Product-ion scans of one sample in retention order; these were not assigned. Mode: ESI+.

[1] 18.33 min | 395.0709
151.053/582|152.159/802|169.006/1117|170.102/1964|190.043/545|
235.960/2271|253.241/552|254.111/2255|268.145/10000|333.168/1175|
349.188/880|350.016/581|351.036/937|359.146/915|360.305/656|
361.188/532|377.193/3279|378.052/3599

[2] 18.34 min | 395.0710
122.968/683|150.987/1813|161.133/494|165.038/650|167.096/719|
169.080/3679|175.000/423|179.103/546|193.103/679|197.173/364|
217.104/497|235.044/2729|253.120/2717|267.106/10000|349.076/509|
359.185/407|376.162/508|377.072/1599

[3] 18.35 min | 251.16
161.178/207|163.055/468|173.010/414|177.056/451|187.028/616|
189.012/276|190.993/1116|192.163/273|195.063/390|205.049/1765|
206.991/301|209.015/708|215.123/558|221.202/246|223.081/1201|
231.915/231|233.047/10000|234.102/485

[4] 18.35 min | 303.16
163.076/395|175.162/397|201.227/876|203.053/1115|208.991/372|
215.167/366|225.105/1016|227.147/985|230.053/378|241.091/670|
243.191/1353|245.024/3660|247.021/438|257.157/2316|261.107/7178|
267.195/1155|275.158/820|285.124/10000

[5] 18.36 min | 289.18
151.030/1484|161.941/634|191.076/442|199.147/256|211.227/326|
217.116/427|225.008/445|229.079/1219|230.912/374|233.023/728|
243.055/1576|245.009/616|247.096/693|253.158/937|257.079/641|
261.145/675|271.059/10000|272.037/312

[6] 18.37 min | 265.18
179.205/246|180.890/302|186.986/662|191.049/673|201.211/248|
205.113/1425|207.203/232|211.133/226|219.133/2041|221.087/647|
223.164/472|229.161/690|237.186/555|246.992/10000|247.961/399

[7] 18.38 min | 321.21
171.157/337|215.131/330|219.167/331|221.141/300|229.273/319|
235.169/684|257.085/886|261.180/321|267.162/424|272.860/301|
275.078/2051|277.191/303|279.228/562|285.053/1591|289.040/996|
293.176/679|303.081/10000|303.878/493

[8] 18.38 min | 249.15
120.977/258|161.117/373|173.118/316|175.063/663|179.124/245|
185.188/483|187.191/362|189.180/764|191.031/250|193.001/399|
203.046/2605|205.059/533|206.094/252|207.210/911|213.121/674|
221.131/848|231.062/10000|232.277/1005

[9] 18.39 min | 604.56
370.011/826|458.080/1785|469.037/886|476.196/989|477.093/1561|
497.310/1154|541.048/2727|545.060/1061|547.082/917|550.201/1685|
559.050/2360|560.245/2389|561.312/2301|568.268/2815|569.019/1659|
572.119/1019|586.062/10000|586.995/6494

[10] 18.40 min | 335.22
189.023/216|205.182/312|207.066/231|208.038/342|211.008/401|
253.047/233|271.085/702|272.035/228|273.040/201|275.186/684|
277.055/225|281.110/226|289.082/1533|290.131/250|293.095/443|
299.103/2330|317.043/10000|317.991/570

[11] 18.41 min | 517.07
335.001/451|389.163/1498|390.253/471|409.224/747|421.001/667|
435.150/580|453.116/1234|454.044/522|455.156/496|463.307/541|
470.103/750|471.346/1009|472.175/1947|473.169/1545|480.097/1469|
481.218/3071|498.258/4043|499.097/10000

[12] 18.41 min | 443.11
176.947/424|251.311/384|297.183/1666|298.163/558|315.225/1599|
316.211/548|379.228/891|380.221/416|381.233/645|389.358/359|
397.052/1550|398.328/668|399.179/456|407.038/2340|410.196/523|
413.212/389|424.199/3110|425.078/10000

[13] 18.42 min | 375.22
161.130/365|247.086/667|248.166/403|297.307/474|300.156/361|
311.357/1218|315.274/843|325.111/458|328.137/690|329.113/3066|
330.156/696|331.188/1118|332.070/388|332.860/354|339.104/1533|
356.347/2837|357.157/10000|357.999/640

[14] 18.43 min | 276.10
124.107/493|134.102/1077|180.053/3652|187.073/738|202.031/575|
205.160/635|216.190/833|216.958/782|220.229/445|229.971/2224|
231.124/784|232.113/1439|234.172/1458|243.965/435|248.033/6021|
256.814/1683|258.155/10000|259.010/1042

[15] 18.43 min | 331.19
203.110/284|217.007/221|235.022/264|253.269/322|257.134/255|
267.039/235|269.189/222|271.129/513|273.181/329|275.203/257|
285.114/1766|287.188/664|289.353/318|295.150/1429|303.200/666|
313.139/10000|314.043/375|331.191/615

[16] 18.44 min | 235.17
121.157/409|123.025/319|133.179/534|135.084/355|159.155/314|
172.937/332|175.198/1903|177.110/426|179.034/2108|189.171/1368|
190.966/478|193.128/868|199.107/1107|203.143/245|207.146/1810|
217.103/10000|218.085/682|220.093/311

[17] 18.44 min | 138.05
80.035/358|82.056/804|95.105/464|95.973/10000|96.958/2717|
106.111/313|107.952/333|109.025/444|109.980/2166|110.847/280|
119.916/2788|121.018/1727

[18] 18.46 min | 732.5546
317.936/3994|382.270/2167|508.249/2729|534.316/3430|586.466/3181|
605.541/2279|608.100/2700|625.485/2158|633.103/1838|652.660/2974|
660.154/2010|671.061/4861|672.480/2396|687.198/2433|687.732/2053|
714.113/10000|714.768/4268|715.372/3284

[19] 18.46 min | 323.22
191.064/306|207.057/312|213.237/356|217.175/442|231.113/641|
235.086/684|245.090/379|249.254/681|259.140/1079|263.132/540|
269.288/303|277.070/1361|281.263/320|287.092/1078|291.198/392|
295.088/894|305.105/10000|306.112/848

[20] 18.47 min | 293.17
134.869/280|165.207/261|195.062/253|219.153/2015|220.201/789|
229.189/619|231.083/259|233.146/596|237.151/225|247.136/1393|
248.169/253|249.115/528|251.118/250|257.183/859|261.150/348|
265.101/657|275.045/10000|276.030/687

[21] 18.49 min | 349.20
195.014/240|203.113/285|204.193/215|221.091/219|241.164/275|
271.228/395|285.228/616|287.184/279|289.254/464|291.090/207|
295.180/394|303.093/1984|304.082/243|305.152/441|313.172/1378|
330.239/229|331.138/10000|332.157/380

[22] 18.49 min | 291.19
129.060/520|145.134/304|163.001/499|187.224/296|199.238/314|
213.243/544|217.178/340|227.193/455|231.137/893|245.122/1766|
246.022/441|247.141/471|249.206/755|255.093/1304|259.200/468|
263.250/709|273.070/10000|274.189/1014

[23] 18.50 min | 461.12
263.089/444|314.927/418|327.235/460|333.106/1667|334.228/747|
397.121/954|398.031/796|403.419/445|414.021/739|415.115/2452|
424.030/1016|425.193/2034|428.327/579|432.885/431|440.505/511|
441.711/1030|442.300/5825|443.140/10000

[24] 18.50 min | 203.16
111.035/656|131.049/588|133.026/1575|135.110/750|143.001/1421|
143.814/503|145.946/474|146.983/1915|157.114/2164|158.937/981|
161.088/4758|167.025/643|171.036/461|172.868/499|175.024/5859|
185.011/10000|186.069/1818|188.157/710

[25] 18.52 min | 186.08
97.984/335|115.940/231|125.979/1573|126.985/1144|129.938/339|
137.980/1064|140.077/351|142.085/385|144.037/2517|157.990/530|
168.048/10000

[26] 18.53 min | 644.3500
234.012/1469|257.237/2656|273.042/2651|301.276/8467|333.273/3970|
516.193/1750|539.358/1705|544.347/2131|562.109/10000|579.270/1952|
580.188/4526|581.092/1663|594.131/1708|609.049/3765|612.173/3147|
625.610/1917|626.192/7275|627.064/3894

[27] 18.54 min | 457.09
191.043/511|208.960/657|237.172/524|283.180/1143|285.242/497|
294.031/395|311.132/2886|329.037/4111|379.223/362|393.167/1531|
395.307/597|410.077/396|411.158/2144|413.142/718|421.256/1470|
429.041/753|438.203/1598|439.086/10000

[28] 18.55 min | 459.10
241.145/552|265.157/568|285.204/655|295.170/524|313.135/801|
331.097/2220|332.104/4939|395.025/1620|399.253/814|413.033/2781|
414.281/1055|415.074/585|416.463/609|422.323/761|423.090/3530|
440.189/5405|441.044/10000|442.028/781

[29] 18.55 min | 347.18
205.137/275|208.974/339|219.999/354|224.985/403|247.049/257|
265.194/1345|269.159/320|282.839/673|285.279/439|287.225/1305|
293.049/404|301.115/1895|303.009/687|305.271/325|311.101/2788|
319.206/656|328.077/537|329.066/10000

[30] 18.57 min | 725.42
211.261/606|450.823/537|469.152/772|562.718/512|643.578/1230|
644.216/8096|648.945/670|650.427/754|660.912/1637|663.485/1552|
679.386/764|682.139/725|683.920/1313|689.009/1259|689.510/1418|
707.113/10000|708.433/676|715.640/992

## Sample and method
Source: Spheciospongia vesparium
MS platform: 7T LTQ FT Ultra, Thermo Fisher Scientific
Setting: near-shore hard bottom reef
Method: reverse phase LC, positive ESI, FT-ICR
Material: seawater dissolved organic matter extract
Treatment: inhalant reef water
Dataset: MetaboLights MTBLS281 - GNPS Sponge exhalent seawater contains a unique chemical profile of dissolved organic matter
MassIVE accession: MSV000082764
